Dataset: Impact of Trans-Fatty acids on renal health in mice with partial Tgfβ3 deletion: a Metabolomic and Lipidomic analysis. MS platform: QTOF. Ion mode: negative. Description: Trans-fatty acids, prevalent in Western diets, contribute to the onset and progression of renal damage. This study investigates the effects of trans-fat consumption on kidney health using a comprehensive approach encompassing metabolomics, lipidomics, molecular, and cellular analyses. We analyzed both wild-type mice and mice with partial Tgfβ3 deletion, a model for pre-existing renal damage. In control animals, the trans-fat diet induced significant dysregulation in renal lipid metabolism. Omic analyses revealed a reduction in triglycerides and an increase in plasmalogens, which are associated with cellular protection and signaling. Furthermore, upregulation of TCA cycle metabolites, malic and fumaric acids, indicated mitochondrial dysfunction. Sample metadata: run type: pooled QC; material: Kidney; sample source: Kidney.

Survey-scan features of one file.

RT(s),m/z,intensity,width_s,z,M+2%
1461,219.951,1.1e3,14,-,-
1461,324.991,9.7e2,19,-,-
1462,188.944,1.8e3,7,-,-
1464,303.862,9.6e2,23,-,-
1465,306.916,1.1e3,11,-,-
1465,476.830,9.8e2,113,-,-
1466,276.899,1.1e3,34,-,-
1469,188.941,1.4e3,6,-,-
1469,489.827,1.1e3,68,-,-
1469,124.935,1.0e3,68,-,-
1469,411.880,9.6e2,110,-,-
1472,170.911,1.1e3,70,-,-
1472,1094.929,9.3e2,103,-,-
1473,152.900,1.4e3,109,-,-
1473,340.984,9.4e2,20,-,-
1475,174.997,9.7e2,24,-,-
1477,148.951,1.1e3,84,-,-
1478,191.930,1.7e3,59,-,-
1478,236.929,1.3e3,47,-,-
1478,254.932,1.3e3,13,-,-
1479,336.859,1.6e3,20,-,-
1480,774.947,1.8e3,430,-,-
1480,676.794,1.1e3,410,-,-
1480,474.191,9.4e2,18,-,-
1481,299.934,1.2e3,15,-,-
1481,328.955,1.0e3,11,-,-
1481,270.979,9.8e2,19,-,-
1482,310.962,1.1e3,33,-,-
1483,324.887,1.3e3,32,-,-
1483,181.992,9.8e2,16,-,-
1484,375.951,1.1e3,7,-,-
1484,305.867,9.4e2,12,-,-
1484,184.919,9.2e2,11,-,-
1485,188.933,1.5e3,17,-,-
1485,254.935,1.4e3,14,-,-
1485,606.037,1.0e3,16,-,-
1485,179.013,9.3e2,50,-,-
1486,336.865,1.3e3,8,-,-
1488,305.862,1.2e3,81,-,-
1488,141.889,1.0e3,51,-,-
1489,460.985,1.3e3,234,-,-
1490,188.947,1.9e3,29,-,-
1491,412.981,1.3e3,59,-,-
1491,260.916,1.2e3,371,-,-
1491,236.929,1.2e3,33,-,-
1491,274.863,1.1e3,32,-,-
1491,190.999,9.8e2,10,-,-
1491,344.863,9.4e2,78,-,-
1492,290.985,9.5e2,25,-,-
1492,810.959,9.5e2,33,-,-
1493,892.944,1.0e3,211,-,-
1494,731.956,2.7e3,315,-,-
1494,188.942,1.5e3,9,-,-
1496,350.860,1.1e3,129,-,-
1497,225.897,1.2e3,52,-,-
1497,224.997,1.0e3,18,-,-
1498,294.988,1.4e3,12,-,-
1498,117.936,1.2e3,273,-,-
1500,267.934,9.4e2,5,-,-
1501,294.991,1.7e3,9,-,-
1501,624.801,9.7e2,21,-,-
1502,188.947,1.7e3,7,-,-
1502,188.933,1.3e3,7,-,-
1502,148.917,1.1e3,171,-,-
1502,170.911,1.0e3,15,-,-
1502,606.036,9.6e2,9,-,-
1503,250.941,1.2e3,73,-,-
1503,299.934,1.0e3,14,-,-
1505,824.943,1.7e3,531,-,-
1505,191.930,1.5e3,27,-,-
1505,926.949,9.7e2,159,-,-
1507,274.992,9.6e2,40,-,-
1509,446.905,2.0e3,600,-,-
1509,178.951,1.3e3,211,-,-
1509,268.982,9.4e2,68,-,-
1510,336.859,1.5e3,30,-,-
1510,862.943,1.5e3,286,-,-
1510,147.961,1.3e3,9,-,-
1510,424.983,1.1e3,228,-,-
1510,123.005,1.1e3,42,-,-
1510,468.832,9.1e2,21,-,-
1511,266.151,1.3e3,312,-,-
1511,276.898,1.2e3,13,-,-
1511,392.885,9.7e2,26,-,-
1512,104.956,1.3e3,17,-,-
1512,227.967,1.1e3,5,-,-
1512,233.931,1.1e3,9,-,-
1512,305.917,9.3e2,11,-,-
1514,324.991,1.1e3,68,-,-
1514,476.830,9.8e2,88,-,-
1515,592.835,1.4e3,597,-,-
1516,180.901,3.1e3,542,-,-
1516,188.933,1.8e3,16,-,-
1516,124.935,1.0e3,113,-,-
1516,310.859,9.1e2,21,-,-
1517,291.884,1.1e3,49,-,-
1518,309.859,1.1e3,20,-,-
1519,738.950,1.4e3,483,-,-
1520,845.949,3.6e3,523,-,-
1520,378.980,1.2e3,92,-,-
1520,272.866,1.2e3,116,-,-
1520,340.204,1.1e3,249,-,-
1520,532.018,1.0e3,12,-,-
1521,188.946,1.8e3,32,-,-
1521,806.952,1.1e3,8,-,-
1521,248.937,1.0e3,180,-,-
1521,336.876,1.0e3,5,-,-
1521,215.866,9.9e2,51,-,-
1522,219.967,1.2e3,18,-,-
1522,268.983,1.0e3,15,-,-
1523,110.978,2.0e3,11,-,-
1523,385.981,1.1e3,20,-,-
1523,608.806,9.2e2,152,-,-
1524,373.954,1.8e3,12,-,-
1524,294.989,1.5e3,50,-,-
1524,174.908,1.1e3,114,-,-
1524,704.970,9.2e2,21,-,-
1525,900.948,1.5e3,602,-,-
1526,336.863,1.6e3,8,-,-
1526,219.952,1.3e3,38,-,-
1526,299.934,1.1e3,10,-,-
1526,722.953,9.4e2,77,-,-
1528,310.931,3.5e3,706,-,-
1528,305.864,1.0e3,10,-,-
1528,507.875,1.0e3,34,-,-
1528,746.963,1.0e3,44,-,-
1528,526.975,9.9e2,161,-,-
1528,297.901,9.4e2,45,-,-
1529,188.941,1.7e3,14,-,-
1529,321.892,1.0e3,16,-,-
1529,97.946,1.0e3,23,-,-
1530,262.911,1.0e3,142,-,-
1531,250.145,1.3e3,117,-,-
1531,760.964,1.0e3,302,-,-
1532,324.887,1.5e3,61,-,-
1532,924.936,1.4e3,682,-,-
1532,876.952,1.3e3,436,-,-
1532,151.895,1.3e3,47,-,-
1532,588.966,9.2e2,76,-,-
1533,224.995,1.0e3,17,-,-
1533,290.935,9.6e2,64,-,-
1533,1094.929,9.3e2,26,-,-
1534,336.859,1.5e3,27,-,-
1534,576.861,1.2e3,447,-,-
1534,574.968,1.2e3,144,-,-
1534,616.980,1.1e3,11,-,-
1534,268.896,9.6e2,15,-,-
1534,538.973,9.2e2,31,-,-
1535,842.948,1.3e3,398,-,-
1535,92.903,1.3e3,125,-,-
1535,233.945,1.0e3,21,-,-
1536,188.933,1.7e3,4,-,-
1536,806.961,1.2e3,39,-,-
1536,207.920,1.2e3,112,-,-
1536,174.997,1.2e3,68,-,-
1536,113.942,9.2e2,14,-,-
1537,728.808,1.2e3,255,-,-
1537,318.979,9.3e2,8,-,-
1538,233.930,1.2e3,9,-,-
1538,353.856,1.2e3,100,-,-
1539,160.976,2.2e3,14,-,-
1539,781.953,1.9e3,530,-,-
1539,148.951,1.1e3,32,-,-
1539,374.986,1.0e3,136,-,-
1541,116.986,1.4e3,28,-,-
1541,524.975,1.1e3,193,-,-
1541,376.927,1.0e3,210,-,-
1541,276.897,9.8e2,25,-,-
1542,265.971,9.6e2,6,-,-
1543,200.986,1.0e3,104,-,-
1543,734.825,9.4e2,127,-,-
1543,321.895,9.2e2,22,-,-
1545,219.966,1.1e3,46,-,-
1545,224.965,1.1e3,41,-,-
1545,392.881,1.1e3,11,-,-
1545,299.933,1.0e3,15,-,-
1546,270.977,1.3e3,128,-,-
1546,254.934,1.3e3,9,-,-
1547,110.982,1.6e3,4,-,-
1547,258.982,1.3e3,127,-,-
1547,173.909,1.1e3,115,-,-
1548,606.038,9.2e2,7,-,-
1549,373.953,1.8e3,13,-,-
1549,688.955,1.4e3,602,-,-
1549,219.951,1.3e3,32,-,-
1549,236.930,1.2e3,30,-,-
1549,305.861,1.0e3,16,-,-
1549,57.961,1.0e3,19,-,-
1549,411.881,9.8e2,30,-,-
1550,170.911,1.0e3,17,-,-
1550,224.996,9.3e2,14,-,-
1551,290.934,1.1e3,63,-,-
1552,166.923,1.1e3,255,-,-
1553,269.131,1.2e3,249,-,-
1553,303.882,1.2e3,7,-,-
1554,378.918,3.2e3,597,-,-
1554,650.865,1.3e3,352,-,-
1554,297.901,1.1e3,46,-,-
1554,344.865,1.0e3,40,-,-
1555,324.990,1.1e3,13,-,-
